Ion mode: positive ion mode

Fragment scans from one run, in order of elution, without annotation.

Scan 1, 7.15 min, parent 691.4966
#m/z	relative abundance
691.4951	10000
689.4840	261
688.4849	569
688.4218	285
617.4451	147
612.6053	218
589.1808	142
500.8258	142
491.1734	190
336.0943	185
302.1478	138
145.0060	209
133.0916	176
97.1037	199

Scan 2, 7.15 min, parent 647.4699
#m/z	relative abundance
647.4700	10000
645.4398	445
645.0383	262
644.9963	222
644.4387	762
644.3986	230
643.9960	699
562.3721	222
471.3374	230
365.2998	254
283.1807	230
233.0691	230
135.1188	278
113.0903	246

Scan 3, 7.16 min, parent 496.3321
#m/z	relative abundance
496.3327	10000
493.3286	844
493.2249	757
479.3915	1104
476.3124	736
475.7899	1537
415.2544	757
325.2781	649
299.2071	671
271.2797	757
173.1348	1364
133.0858	1255
127.1469	627
89.0577	1169

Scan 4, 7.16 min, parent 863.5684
#m/z	relative abundance
863.5714	10000
861.5659	322
861.3845	290
860.6265	418
859.5133	386
842.4920	343
645.5286	279
582.3400	343
581.3259	279
510.5713	290
497.3579	268
437.2098	300
378.1830	440
135.1178	311

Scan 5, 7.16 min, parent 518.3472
#m/z	relative abundance
518.3444	10000
516.3631	569
515.3881	1942
515.3481	905
514.9870	438
403.2504	453
370.1521	394
367.2414	540
330.2344	394
317.1246	409
315.2310	598
133.0851	905
113.1254	467
87.0417	409

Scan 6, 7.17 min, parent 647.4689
#m/z	relative abundance
647.4724	10000
645.4479	241
645.4112	211
645.0011	193
644.4603	482
643.9810	350
626.8965	175
577.8448	169
571.8419	235
571.3497	175
348.1809	193
325.1427	211
290.9844	163
89.0622	175

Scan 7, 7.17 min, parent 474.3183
#m/z	relative abundance
474.3182	10000
472.3770	1290
471.3166	779
454.5012	1075
308.2366	833
293.2138	860
241.1449	1049
231.1252	887
201.0095	726
175.1124	833
146.0951	833
137.1314	779
115.0801	995
89.0598	806

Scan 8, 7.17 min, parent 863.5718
#m/z	relative abundance
863.5724	10000
860.9898	264
805.4396	254
749.0502	303
548.9811	381
456.8051	254
447.0303	284
311.2955	470
227.2336	254
215.1165	284
197.0819	264
175.0965	245
167.0913	245
133.0865	440

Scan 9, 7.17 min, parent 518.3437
#m/z	relative abundance
518.3434	10000
516.3962	753
515.3619	1719
476.0253	714
475.0009	521
451.2252	521
309.2823	792
285.0977	502
199.1222	656
177.0009	540
149.1333	482
138.0950	560
90.0606	618
89.0659	637

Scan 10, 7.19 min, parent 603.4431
#m/z	relative abundance
603.4482	10000
601.4514	438
600.4126	609
599.8948	459
519.3652	417
459.2885	310
428.9168	374
391.2451	299
295.2420	288
293.2229	320
239.1423	299
229.0605	331
189.1290	320
133.0851	609

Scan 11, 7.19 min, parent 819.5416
#m/z	relative abundance
819.5481	10000
817.5064	358
802.9478	337
731.9556	304
727.8137	261
649.1291	250
625.6995	478
537.2761	250
455.3059	293
451.3383	337
423.1372	282
363.0209	250
328.2433	250
275.2057	271

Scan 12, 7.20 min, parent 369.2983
#m/z	relative abundance
369.3005	10000
328.1144	398
327.0051	378
308.7461	656
299.1954	398
296.2971	437
267.1097	417
259.1967	557
147.0845	696
144.9819	398
137.0610	457
127.1107	517
103.0752	636
80.9455	557

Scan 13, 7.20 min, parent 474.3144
#m/z	relative abundance
474.3183	10000
472.3584	1162
472.3302	1162
471.8105	1530
471.3674	3027
449.7939	978
413.2668	856
279.1745	917
241.1581	734
180.1076	856
155.0970	948
127.1462	734
89.0615	1437
85.1027	826

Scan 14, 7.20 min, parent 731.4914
#m/z	relative abundance
731.4852	10000
729.9349	441
728.9363	407
716.6194	509
712.8956	441
547.0233	492
422.2604	594
354.1828	441
307.2630	407
221.1357	475
201.0803	441
195.0230	645
176.0739	475
175.1287	441

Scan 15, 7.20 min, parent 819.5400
#m/z	relative abundance
819.5522	10000
817.5270	641
815.5258	432
584.2655	447
573.2957	626
487.8105	417
485.2513	432
473.3721	417
407.1882	417
299.1612	417
232.0933	403
145.0829	417
137.1354	432
89.0588	1103

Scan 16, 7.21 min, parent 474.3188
#m/z	relative abundance
474.3198	10000
472.3690	1472
472.3313	891
471.3642	2089
470.9708	1199
453.3944	856
416.3264	1027
247.0816	1233
243.1283	856
243.0038	856
221.1510	1199
177.1059	1644
113.1354	822
89.0594	993

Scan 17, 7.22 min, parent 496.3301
#m/z	relative abundance
496.3339	10000
494.5631	952
494.5251	627
480.4060	627
381.2643	584
271.9483	606
243.1222	714
221.1352	714
184.0894	714
175.1544	909
133.0837	909
125.0955	627
90.9719	606
89.0591	584

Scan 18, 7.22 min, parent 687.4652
#m/z	relative abundance
687.4673	10000
685.4485	540
684.9130	615
684.4028	689
657.9182	540
472.2758	522
443.2882	596
384.2085	522
379.3285	503
291.1493	559
285.2467	726
207.1362	782
177.1154	503
101.0707	633

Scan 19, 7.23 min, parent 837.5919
#m/z	relative abundance
837.5897	10000
836.0019	313
835.8141	301
835.5573	361
833.5366	325
817.4563	301
775.5063	529
474.1893	289
303.1841	445
259.1015	385
227.1310	313
209.1629	301
123.1229	361
95.0803	337

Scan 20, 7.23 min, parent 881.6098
#m/z	relative abundance
881.6154	10000
879.4830	391
878.5807	572
878.0537	879
847.3661	307
795.4315	321
791.4240	349
774.9225	307
629.4410	432
568.2653	307
348.2174	307
267.2328	377
215.1220	363
121.1032	335

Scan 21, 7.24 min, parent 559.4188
#m/z	relative abundance
559.4213	10000
557.4029	319
557.3679	246
496.8277	219
437.9662	206
394.8901	199
329.9702	199
279.2018	305
228.1622	199
227.2356	226
177.1154	206
139.1579	272
89.0564	498
80.9550	212

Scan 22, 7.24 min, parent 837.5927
#m/z	relative abundance
837.5898	10000
834.4652	501
833.5165	593
816.6432	441
810.0129	410
739.3949	486
707.3444	395
701.7978	517
685.3443	425
614.6871	684
541.3660	395
507.3835	410
311.3087	501
89.0606	395

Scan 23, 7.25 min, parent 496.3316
#m/z	relative abundance
496.3290	10000
476.2929	439
455.1671	627
291.1712	460
271.2650	523
267.2584	460
222.1323	439
215.1258	418
189.1133	418
183.0665	418
177.1110	565
132.9915	627
127.1332	439
113.1300	586

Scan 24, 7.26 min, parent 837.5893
#m/z	relative abundance
837.5948	10000
806.3967	298
778.2504	298
736.4850	319
699.0629	288
608.3253	288
594.3021	298
547.0794	288
376.1374	349
295.1950	339
283.2321	339
263.1791	360
228.9865	360
159.0224	278

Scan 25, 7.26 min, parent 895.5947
#m/z	relative abundance
895.6016	10000
892.5718	909
891.5953	831
834.5296	675
651.9328	649
643.9788	623
532.1834	1039
499.7668	675
497.3172	831
463.2783	701
349.2341	623
285.2746	831
199.1352	909
133.0796	649

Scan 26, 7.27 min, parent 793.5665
#m/z	relative abundance
793.5625	10000
791.9687	344
791.4598	310
790.4637	493
790.4152	367
789.4481	470
753.4282	367
478.2939	367
341.1787	378
317.2016	310
263.2368	378
263.0453	378
165.1215	310
152.0640	436

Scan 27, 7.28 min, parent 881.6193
#m/z	relative abundance
881.6202	10000
878.6080	574
877.9963	648
877.6561	593
873.1042	426
862.4900	444
840.1080	426
827.8487	426
824.3373	555
796.9123	463
737.4224	593
488.8231	426
155.0891	500
89.0594	500

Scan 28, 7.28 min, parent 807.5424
#m/z	relative abundance
807.5443	10000
806.0222	306
805.6017	242
805.5018	342
805.0145	194
804.5041	460
761.9988	247
754.4528	194
733.7675	230
669.3826	200
438.9601	194
216.9052	206
184.0696	247
133.0861	212

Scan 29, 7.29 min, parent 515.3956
#m/z	relative abundance
515.3951	10000
513.3008	289
473.2631	231
436.7696	254
429.3111	381
330.7478	243
315.2478	358
309.2796	509
239.1792	231
183.2086	266
183.0424	335
133.0856	254
113.0582	254
85.1020	266

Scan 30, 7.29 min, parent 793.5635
#m/z	relative abundance
793.5686	10000
791.5060	408
790.9648	448
790.5549	269
789.5374	298
713.5967	298
700.4634	368
676.4238	269
477.2484	289
421.3423	309
419.2177	289
277.0984	259
133.0960	269
97.1017	269

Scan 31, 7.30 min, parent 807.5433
#m/z	relative abundance
807.5443	10000
805.5281	391
804.5151	300
803.5425	228
803.4758	309
746.0245	400
551.2954	282
534.1633	273
427.2851	255
371.1577	228
345.9321	255
283.2515	510
184.0711	218
163.0510	291

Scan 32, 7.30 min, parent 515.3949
#m/z	relative abundance
515.3939	10000
513.8714	253
513.3843	282
512.3367	233
491.7937	233
457.3108	214
409.7444	204
409.3484	282
334.0350	204
279.7082	302
239.1356	311
228.2296	272
227.2439	253
133.0817	350

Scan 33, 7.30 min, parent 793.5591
#m/z	relative abundance
793.5673	10000
791.0770	295
790.9565	464
790.4666	316
789.6143	306
789.4970	369
789.3940	306
734.3949	306
632.5167	411
605.5377	432
604.5375	739
569.3148	306
568.8687	369
366.2879	390

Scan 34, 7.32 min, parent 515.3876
#m/z	relative abundance
515.3943	10000
513.3831	490
513.0469	309
512.3342	670
350.6739	296
309.2779	296
271.1170	309
170.1149	309
144.0772	361
135.1006	322
124.0835	374
123.0825	451
118.0744	412
89.0567	554

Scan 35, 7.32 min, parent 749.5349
#m/z	relative abundance
749.5388	10000
747.9810	362
747.5110	654
747.4537	840
746.5012	572
745.5868	408
700.4396	408
635.6666	350
525.6184	350
487.4189	315
392.1990	350
309.2672	338
270.9715	315
121.0751	338

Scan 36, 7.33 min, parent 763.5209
#m/z	relative abundance
763.5186	10000
761.0053	317
760.4694	686
759.5045	437
719.8497	283
705.4944	232
701.0262	214
676.6278	266
505.3705	317
279.2314	223
279.2080	283
263.0419	249
184.0695	240
103.0391	257

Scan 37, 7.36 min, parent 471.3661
#m/z	relative abundance
471.3643	10000
469.3106	1858
469.1945	372
408.0663	264
363.1656	360
343.1908	348
271.2657	264
257.2224	360
201.1582	288
199.0809	240
179.1129	264
161.0830	264
144.9900	384
123.1136	264

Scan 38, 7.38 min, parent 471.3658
#m/z	relative abundance
471.3680	10000
469.3675	643
469.3186	1102
449.2910	230
437.3444	356
428.3791	367
309.2837	379
287.0257	207
245.1182	264
192.0789	298
137.1208	310
131.0896	287
113.1302	517
89.0585	207

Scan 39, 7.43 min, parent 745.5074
#m/z	relative abundance
745.5112	10000
742.9429	202
729.4738	247
705.0403	195
688.2592	217
667.4008	277
664.4488	217
613.9193	195
463.2432	217
374.2113	240
320.9997	217
245.1943	210
201.1653	217
133.1026	202

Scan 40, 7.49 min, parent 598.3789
#m/z	relative abundance
598.3861	10000
595.3765	1066
595.0609	986
594.8578	1227
466.3192	745
365.7737	583
325.2261	644
321.2468	583
311.2995	1691
301.1633	785
286.2220	704
251.0813	583
177.1147	624
95.0846	684

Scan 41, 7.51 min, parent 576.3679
#m/z	relative abundance
576.3703	6514
574.4359	4172
574.3422	857
573.4365	10000
572.8890	1371
572.8496	1000
561.7368	914
528.9797	829
399.2315	1115
375.1974	743
312.2918	800
311.2958	2029
177.1153	972
113.0591	886

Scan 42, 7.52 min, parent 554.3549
#m/z	relative abundance
552.3868	4505
551.3441	3943
550.3511	4787
357.0195	4082
329.2768	4225
327.2027	3521
311.2969	10000
304.9641	3521
295.1954	5070
289.1021	3943
173.0817	3803
133.0794	6476
131.1145	3943
89.0587	3521

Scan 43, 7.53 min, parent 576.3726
#m/z	relative abundance
576.3685	10000
574.4895	624
574.4370	3616
574.3880	679
573.6860	551
573.5037	1119
573.4351	8237
573.3750	1321
553.7908	826
425.7799	605
327.2016	551
311.2970	1652
232.1270	587
123.0441	679

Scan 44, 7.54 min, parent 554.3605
#m/z	relative abundance
554.3550	10000
552.4140	1027
552.3474	828
551.4297	1490
551.0153	960
390.2275	894
343.7510	1027
315.2804	927
311.2915	2450
245.1396	1556
219.1584	994
133.0845	1523
103.0821	1390
89.0589	1887

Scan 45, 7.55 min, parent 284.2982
#m/z	relative abundance
284.2956	10000
225.2249	604
186.0891	872
171.1309	570
158.1275	839
153.1176	872
144.1349	973
139.1156	739
98.0977	705
89.0805	839
89.0621	739
88.0752	739

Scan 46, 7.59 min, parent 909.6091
#m/z	relative abundance
909.6152	10000
907.5598	1096
906.8602	768
905.5723	614
876.2479	526
872.0591	658
855.5256	526
825.3378	504
770.9032	570
561.3120	482
503.3064	614
377.9553	570
283.2556	482
245.1373	636

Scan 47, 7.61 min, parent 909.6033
#m/z	relative abundance
909.6110	10000
907.5035	656
878.5397	521
863.3852	454
857.5492	471
837.5872	538
819.5546	487
790.5028	555
712.4456	487
667.2593	689
606.3705	471
553.2988	471
349.1983	605
207.0202	504

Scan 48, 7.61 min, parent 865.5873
#m/z	relative abundance
865.5860	10000
864.0649	758
861.5247	433
850.0200	614
798.9791	415
798.3839	397
796.4360	397
657.4258	578
644.4380	487
400.9342	541
349.2388	541
260.8147	415
133.0883	433
132.9846	794

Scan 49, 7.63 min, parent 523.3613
#m/z	relative abundance
523.3631	10000
521.3510	911
520.4589	424
510.5480	502
463.9829	424
449.0665	424
431.2318	408
389.2657	424
309.2814	675
297.2784	408
209.0837	565
189.1337	408
133.0907	361
123.1179	361

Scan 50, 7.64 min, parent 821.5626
#m/z	relative abundance
821.5612	10000
820.0256	1722
819.9658	506
819.5230	992
819.4820	824
819.3965	562
817.4960	637
749.5259	524
673.6721	487
505.3047	562
423.3471	861
389.1753	524
309.2820	805
215.1315	487

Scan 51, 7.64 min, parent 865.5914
#m/z	relative abundance
865.5888	10000
864.0379	1142
863.5610	840
863.5065	754
862.6003	1315
861.5074	560
755.9598	582
563.8110	668
549.3635	496
538.2800	797
367.2476	690
290.9825	646
215.1278	603
135.1120	496

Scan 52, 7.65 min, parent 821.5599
#m/z	relative abundance
821.5626	10000
820.0182	450
819.5162	1043
806.4646	504
792.5267	468
788.8711	522
637.3467	432
545.3402	576
424.3285	863
423.3457	2086
393.3014	594
325.1264	504
263.1785	450
239.1568	522

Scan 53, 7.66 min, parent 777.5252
#m/z	relative abundance
777.5364	10000
776.0158	1639
775.6703	670
775.4924	1432
775.0220	762
774.5057	1339
746.9825	786
675.4344	739
343.2126	693
339.0379	623
203.1077	623
199.0332	646
157.0840	623
101.0603	693

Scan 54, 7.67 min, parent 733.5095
#m/z	relative abundance
733.5121	10000
731.4734	1575
730.9588	725
730.4612	800
688.4534	800
509.3595	700
484.7198	675
313.2724	650
311.3008	675
285.1795	675
255.1104	800
199.1351	800
190.1129	875
97.1016	650

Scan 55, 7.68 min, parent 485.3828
#m/z	relative abundance
485.3768	10000
483.3567	1298
482.3479	3354
467.3003	506
294.1050	696
260.9616	570
233.1559	1677
177.0741	665
143.1093	823
125.0860	696
115.0749	728
103.0787	759
97.0925	665

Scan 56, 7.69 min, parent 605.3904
#m/z	relative abundance
605.3903	10000
603.8715	1121
603.4270	2313
603.3781	1426
602.4420	1005
602.3450	1449
575.8978	701
571.3676	1028
549.2681	677
463.2532	701
451.2934	818
311.2990	1401
199.1341	677
147.1273	654

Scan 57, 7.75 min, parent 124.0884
#m/z	relative abundance
124.0872	10000
84.0635	591

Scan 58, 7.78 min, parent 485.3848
#m/z	relative abundance
485.3810	10000
483.2998	467
472.2518	365
466.9929	446
458.9453	527
441.3165	345
311.3385	426
274.9926	487
254.1897	446
177.0823	446

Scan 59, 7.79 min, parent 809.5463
#m/z	relative abundance
809.5369	10000
807.5818	3218
807.5294	1178
807.0392	1753
805.5334	1006
803.4365	862
695.9572	977
637.3768	977
507.2967	920
502.2087	948
423.1875	804
293.1358	747
225.1317	1035
184.0785	1207

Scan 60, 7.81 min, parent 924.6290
#m/z	relative abundance
924.6389	10000
923.0176	1361
922.0733	1152
922.0222	1780
920.6048	785
895.6014	759
859.6156	838
856.0541	812
556.7048	759
510.2481	785
248.9087	759
238.9839	785
229.0857	864
133.1033	785
